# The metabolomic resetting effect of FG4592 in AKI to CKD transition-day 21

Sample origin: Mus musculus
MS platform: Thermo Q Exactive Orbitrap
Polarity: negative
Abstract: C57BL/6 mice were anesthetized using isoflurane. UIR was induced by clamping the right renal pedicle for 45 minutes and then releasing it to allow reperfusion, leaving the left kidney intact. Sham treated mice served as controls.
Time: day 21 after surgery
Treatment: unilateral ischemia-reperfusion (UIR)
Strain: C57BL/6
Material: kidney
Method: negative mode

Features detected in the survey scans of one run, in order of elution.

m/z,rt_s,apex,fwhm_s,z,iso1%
161.044,177,4.4e5,77,-,-
134.046,177,3.5e5,11,-,-
124.039,177,3.1e5,46,-,-
273.008,177,3.0e5,5,1,12
147.029,177,1.5e5,5,-,-
188.092,177,7.9e4,4,-,-
244.068,177,7.4e4,4,-,-
246.016,177,5.3e4,7,-,-
230.012,177,4.7e4,5,-,-
232.924,177,3.1e4,12,-,-
154.013,177,2.7e4,16,-,-
242.078,177,3.5e4,5,-,-
202.071,177,2.9e4,7,-,-
238.049,177,2.7e4,5,-,-
116.070,178,5.5e5,5,-,-
342.088,178,3.3e4,13,-,-
247.008,179,2.8e4,6,-,-
117.927,180,1.4e5,32,-,-
125.023,180,8.1e4,142,-,-
245.012,180,5.9e5,8,-,-
292.141,180,4.9e5,13,-,-
310.097,180,4.7e5,3,1,12
104.034,180,2.5e5,11,-,-
236.002,180,1.6e5,3,-,-
249.981,180,1.1e5,3,-,-
279.992,180,9.6e4,4,-,-
383.123,180,9.6e4,4,-,-
163.039,180,8.4e4,8,-,-
220.065,180,8.3e4,4,-,-
248.054,180,7.8e4,5,-,-
294.047,180,7.5e4,4,-,-
325.108,180,7.4e4,7,1,21
354.032,180,5.5e4,3,-,-
397.046,180,5.5e4,4,-,-
355.136,180,4.5e4,4,-,-
392.066,180,4.4e4,4,-,-
174.022,180,3.3e4,8,-,-
328.117,180,3.3e4,5,-,-
373.093,180,3.0e4,3,-,-
152.028,181,5.3e5,4,-,-
129.018,181,1.7e5,21,-,-
119.049,181,3.8e4,4,-,-
87.007,182,4.1e5,3,-,-
137.023,182,2.4e5,6,-,-
223.076,183,5.5e4,3,-,-
236.984,183,3.9e4,7,-,-
148.951,183,3.7e4,8,-,-
144.065,183,6.3e5,7,1,7
248.957,184,3.8e4,9,-,-
178.948,184,2.6e4,9,-,-
116.070,185,5.6e5,7,-,-
152.022,185,4.2e5,3,1,7
131.034,185,2.1e5,21,-,-
138.018,185,9.1e4,59,-,-
280.985,185,7.8e4,4,-,-
251.951,185,6.8e4,6,-,-
208.984,185,2.6e4,5,-,-
303.060,185,3.5e5,3,1,13
118.050,185,3.2e5,13,-,-
145.049,185,3.2e5,21,-,-
137.023,185,2.7e5,10,-,-
325.042,185,2.4e5,4,1,13
214.021,185,1.9e5,8,-,-
127.014,185,1.6e5,41,-,-
265.007,185,1.3e5,4,1,9
341.015,185,5.3e4,3,-,-
187.002,185,4.6e4,8,-,-
111.007,185,4.4e4,2,-,-
135.023,185,4.2e4,6,-,-
108.019,185,3.9e4,4,-,-
161.081,185,3.1e4,16,-,-
170.081,185,3.0e4,8,-,-
240.871,185,2.9e4,23,-,-
87.007,186,4.4e5,12,-,-
131.089,186,3.5e5,4,1,3
129.054,186,2.3e5,72,-,-
90.026,186,1.5e5,12,-,-
202.108,186,1.4e5,13,-,-
115.039,186,1.2e5,74,-,-
219.013,186,4.3e4,5,-,-
159.101,186,3.8e4,3,-,-
238.021,186,2.6e4,3,-,-
252.950,186,2.6e4,4,-,-
147.029,186,1.7e5,14,-,-
370.137,186,1.3e5,5,1,20
102.018,186,9.2e4,125,-,-
350.096,186,4.1e4,4,-,-
260.045,186,3.9e4,7,-,-
132.980,186,3.8e4,59,-,-
115.919,187,1.9e5,13,-,-
234.987,187,1.2e5,8,-,-
230.012,187,4.7e4,7,-,-
150.041,187,2.9e4,5,-,-
187.108,187,2.8e4,14,-,-
318.029,187,1.1e5,7,1,11
281.099,187,8.6e4,6,-,-
293.144,187,6.0e4,13,-,-
146.081,187,5.0e4,6,-,-
437.215,187,3.5e4,3,-,-
244.068,188,1.7e5,5,-,-
254.080,188,9.0e4,5,-,-
322.078,188,7.0e4,5,-,-
309.047,188,6.2e4,4,-,-
203.005,188,5.8e4,4,-,-
264.989,188,3.6e4,3,-,-
256.077,188,3.4e4,3,-,-
136.027,188,2.7e5,4,-,-
150.041,188,4.3e4,3,-,-
181.036,188,4.1e4,3,-,-
155.034,188,2.6e4,5,-,-
203.018,188,7.9e4,3,-,-
316.999,188,5.4e4,5,-,-
249.011,188,3.9e4,3,-,-
192.989,188,3.1e4,3,-,-
234.956,189,4.7e5,3,-,-
122.023,189,4.4e5,8,-,-
171.007,189,1.2e5,3,-,-
293.052,189,6.2e4,3,-,-
173.004,189,4.3e4,3,-,-
232.962,189,3.1e4,4,-,-
128.016,189,2.8e4,5,-,-
332.976,189,2.7e4,3,-,-
121.028,189,2.9e5,49,-,-
186.022,189,2.8e4,6,-,-
124.039,190,2.9e5,7,-,-
275.024,190,3.0e4,5,-,-
160.975,191,1.6e5,173,-,-
476.094,191,8.7e4,8,1,21
104.034,192,2.3e5,9,-,-
130.050,192,2.2e5,6,-,-
126.030,192,1.0e5,1,-,-
116.070,192,5.0e5,4,-,-
112.984,192,4.7e5,16,1,3
131.034,192,1.9e5,4,-,-
90.026,192,1.3e5,12,-,-
119.034,192,9.8e4,31,-,-
313.932,193,2.8e4,25,-,-
286.912,194,3.6e4,27,-,-
137.023,194,2.4e5,3,-,-
116.070,195,4.8e5,2,-,-
129.018,195,1.6e5,4,-,-
147.029,195,1.3e5,5,-,-
134.893,195,6.6e5,2,-,-
118.050,195,2.6e5,4,-,-
117.018,196,2.2e5,11,1,7
188.092,196,5.1e4,12,-,-
131.983,197,3.1e4,90,-,-
87.007,197,3.7e5,3,-,-
134.046,197,3.5e5,10,-,-
143.914,197,1.4e5,41,-,-
126.030,197,1.3e5,12,-,-
273.884,197,1.1e5,26,-,-
137.023,198,2.4e5,4,-,-
130.050,198,2.1e5,4,-,-
129.018,198,1.6e5,4,-,-
147.029,199,1.2e5,5,-,-
104.034,199,2.2e5,3,-,-
145.049,200,2.8e5,22,-,-
350.861,200,6.4e4,24,1,28
334.897,200,3.4e4,14,-,-
262.130,200,2.8e4,14,-,-
195.905,200,5.7e5,107,-,-
196.903,200,1.5e5,103,-,-
270.889,200,3.7e4,24,-,-
129.037,201,1.3e5,33,-,-
116.070,201,5.0e5,19,-,-
118.050,202,2.4e5,2,-,-
263.023,202,3.2e4,6,-,-
87.007,202,4.1e5,9,-,-
136.890,202,2.4e5,13,-,-
205.035,203,4.4e4,6,-,-
116.034,204,2.3e5,10,-,-
129.018,205,1.6e5,7,-,-
274.881,205,4.8e4,25,-,-
117.018,205,2.2e5,4,-,-
147.029,205,1.4e5,11,-,-
206.045,205,5.6e4,23,-,-
252.088,205,3.8e4,5,-,-
104.042,206,9.7e4,78,-,-
256.920,206,5.5e4,25,-,-
112.984,206,4.5e5,20,-,-
342.120,206,2.2e5,6,1,18
273.073,206,1.3e5,17,-,-
290.064,206,5.8e4,15,-,-
152.001,206,3.5e4,25,-,-
168.029,206,3.2e4,13,-,-
258.135,206,2.7e4,8,-,-
99.924,206,2.7e4,16,-,-
194.896,206,2.6e4,15,-,-
144.065,207,2.0e5,20,-,-
180.102,207,3.7e4,5,-,-
134.894,208,6.6e5,3,-,-
87.007,208,3.9e5,3,-,-
124.039,208,2.9e5,13,-,-
90.026,208,1.2e5,34,-,-
151.025,208,4.1e5,7,-,-
137.023,208,2.6e5,9,-,-
263.044,208,2.4e5,14,1,13
118.050,208,2.4e5,2,-,-
130.050,208,2.2e5,14,-,-
